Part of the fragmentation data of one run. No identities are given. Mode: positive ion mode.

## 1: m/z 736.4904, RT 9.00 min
(161.138, 7%); (259.151, 7%); (309.279, 28%); (684.117, 7%); (733.486, 10%); (733.945, 8%); (734.000, 15%); (734.472, 17%); (734.526, 11%); (736.481, 100%)

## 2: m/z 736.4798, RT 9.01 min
(95.085, 6%); (307.267, 5%); (309.278, 26%); (323.259, 10%); (537.680, 6%); (683.120, 4%); (733.477, 16%); (733.985, 5%); (734.972, 7%); (736.486, 100%)

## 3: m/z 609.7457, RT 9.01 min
(165.159, 9%); (166.128, 9%); (251.125, 8%); (363.191, 8%); (365.133, 7%); (553.393, 10%); (607.438, 8%); (607.495, 14%); (607.693, 9%); (609.744, 100%)

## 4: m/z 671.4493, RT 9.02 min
(109.106, 8%); (117.092, 8%); (165.102, 5%); (209.152, 6%); (307.258, 7%); (309.282, 21%); (422.280, 6%); (573.243, 9%); (669.446, 7%); (671.453, 100%)

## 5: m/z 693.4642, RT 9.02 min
(95.087, 7%); (190.905, 10%); (307.262, 10%); (309.280, 12%); (323.261, 7%); (411.365, 6%); (690.983, 7%); (691.451, 10%); (691.485, 10%); (693.466, 100%)

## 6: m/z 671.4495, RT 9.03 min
(169.118, 7%); (263.237, 6%); (307.265, 12%); (308.255, 6%); (309.282, 8%); (323.251, 6%); (669.470, 15%); (669.532, 8%); (669.773, 6%); (671.449, 100%)

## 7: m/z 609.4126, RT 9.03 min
(138.136, 5%); (180.140, 5%); (180.920, 5%); (186.117, 6%); (263.237, 5%); (502.330, 5%); (571.905, 5%); (607.281, 8%); (607.487, 6%); (609.412, 100%)

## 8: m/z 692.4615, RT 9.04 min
(190.898, 11%); (190.986, 7%); (263.204, 8%); (309.279, 15%); (576.464, 7%); (635.491, 7%); (690.053, 7%); (690.459, 9%); (690.492, 11%); (692.461, 100%)

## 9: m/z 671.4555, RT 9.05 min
(263.242, 14%); (283.276, 9%); (307.262, 7%); (327.208, 8%); (651.453, 7%); (668.105, 7%); (668.465, 15%); (669.449, 13%); (669.538, 10%); (671.455, 100%)

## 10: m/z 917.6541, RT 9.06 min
(185.093, 10%); (272.174, 13%); (302.211, 14%); (309.273, 15%); (914.620, 11%); (915.061, 17%); (915.104, 12%); (915.642, 10%); (915.776, 11%); (917.653, 100%)

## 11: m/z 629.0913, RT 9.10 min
(321.169, 9%); (364.308, 9%); (540.067, 10%); (626.417, 12%); (626.914, 10%); (626.977, 12%); (627.300, 16%); (627.450, 14%); (627.530, 9%); (629.094, 100%)

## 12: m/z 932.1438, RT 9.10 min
(307.261, 14%); (309.285, 13%); (326.269, 8%); (844.549, 10%); (846.565, 11%); (847.530, 12%); (929.619, 10%); (929.675, 27%); (930.627, 26%); (932.145, 100%)

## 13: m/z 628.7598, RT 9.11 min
(115.055, 4%); (117.090, 7%); (190.899, 6%); (309.225, 5%); (394.974, 4%); (604.028, 6%); (621.079, 5%); (625.458, 6%); (626.414, 13%); (628.758, 100%)

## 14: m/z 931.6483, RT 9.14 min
(145.087, 7%); (663.417, 7%); (848.057, 9%); (848.560, 8%); (850.049, 13%); (928.669, 9%); (929.210, 13%); (929.672, 11%); (930.082, 7%); (931.641, 100%)

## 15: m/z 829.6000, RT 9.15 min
(505.349, 7%); (637.388, 8%); (714.344, 7%); (826.043, 19%); (826.552, 20%); (827.029, 20%); (827.551, 12%); (827.620, 12%); (828.029, 9%); (829.605, 100%)

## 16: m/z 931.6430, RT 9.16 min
(844.570, 7%); (846.565, 7%); (847.523, 9%); (848.053, 6%); (848.566, 6%); (849.563, 6%); (871.540, 6%); (928.612, 6%); (929.615, 8%); (931.643, 100%)

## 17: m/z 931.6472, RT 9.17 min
(101.065, 5%); (837.581, 5%); (847.556, 7%); (848.558, 9%); (852.570, 5%); (927.681, 7%); (928.613, 9%); (929.174, 6%); (929.655, 12%); (931.647, 100%)

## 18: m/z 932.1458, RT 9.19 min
(174.097, 5%); (309.272, 8%); (833.108, 5%); (848.068, 8%); (849.067, 12%); (849.555, 6%); (928.669, 6%); (929.670, 15%); (930.630, 17%); (932.141, 100%)

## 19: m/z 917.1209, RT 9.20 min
(115.078, 15%); (117.091, 18%); (185.134, 16%); (488.330, 14%); (735.458, 17%); (835.055, 27%); (836.578, 21%); (912.610, 15%); (913.666, 17%); (917.116, 100%)

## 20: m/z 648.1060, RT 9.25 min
(222.133, 14%); (247.823, 14%); (264.277, 18%); (309.275, 24%); (333.183, 21%); (463.256, 14%); (643.771, 21%); (645.491, 28%); (646.445, 22%); (648.105, 100%)

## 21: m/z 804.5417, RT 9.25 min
(117.092, 45%); (311.294, 71%); (326.278, 30%); (561.242, 31%); (725.000, 46%); (773.726, 31%); (801.045, 46%); (801.539, 100%); (801.578, 73%); (802.566, 32%)

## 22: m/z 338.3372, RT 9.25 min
(83.096, 62%); (84.082, 62%); (114.090, 60%); (205.204, 60%); (223.097, 57%); (242.121, 70%); (279.162, 55%); (282.287, 55%); (321.319, 100%); (336.185, 85%)

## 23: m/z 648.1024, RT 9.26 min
(180.113, 10%); (201.133, 11%); (264.265, 11%); (301.705, 9%); (433.253, 13%); (566.807, 9%); (630.519, 9%); (645.464, 26%); (646.489, 9%); (648.107, 100%)

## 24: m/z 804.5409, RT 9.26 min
(311.290, 27%); (800.512, 57%); (801.034, 26%); (801.145, 26%); (801.526, 24%); (801.629, 44%); (802.040, 32%); (802.539, 39%); (802.581, 39%); (804.538, 100%)

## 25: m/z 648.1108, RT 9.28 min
(186.131, 17%); (192.177, 9%); (203.061, 9%); (302.195, 12%); (313.197, 9%); (387.229, 11%); (628.787, 10%); (645.455, 14%); (646.468, 15%); (648.110, 100%)

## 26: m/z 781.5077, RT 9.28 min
(283.264, 13%); (307.265, 25%); (309.281, 19%); (311.301, 16%); (323.267, 13%); (615.442, 15%); (778.535, 17%); (779.014, 12%); (779.527, 19%); (781.519, 100%)

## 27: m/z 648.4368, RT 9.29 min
(166.087, 6%); (258.950, 7%); (264.265, 8%); (309.016, 7%); (631.632, 7%); (645.424, 13%); (645.490, 10%); (645.989, 6%); (646.442, 8%); (648.442, 100%)

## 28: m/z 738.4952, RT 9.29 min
(217.101, 19%); (309.276, 21%); (402.071, 15%); (566.519, 14%); (571.043, 15%); (730.490, 15%); (735.517, 47%); (736.498, 16%); (736.588, 14%); (738.504, 100%)

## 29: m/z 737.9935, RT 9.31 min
(157.125, 10%); (307.263, 16%); (309.257, 11%); (485.293, 9%); (701.432, 8%); (734.555, 9%); (735.009, 8%); (735.490, 13%); (735.721, 9%); (737.997, 100%)

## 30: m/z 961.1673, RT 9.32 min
(291.120, 7%); (300.204, 7%); (876.072, 9%); (923.685, 9%); (957.158, 13%); (958.192, 13%); (958.635, 13%); (959.136, 12%); (959.655, 41%); (961.164, 100%)
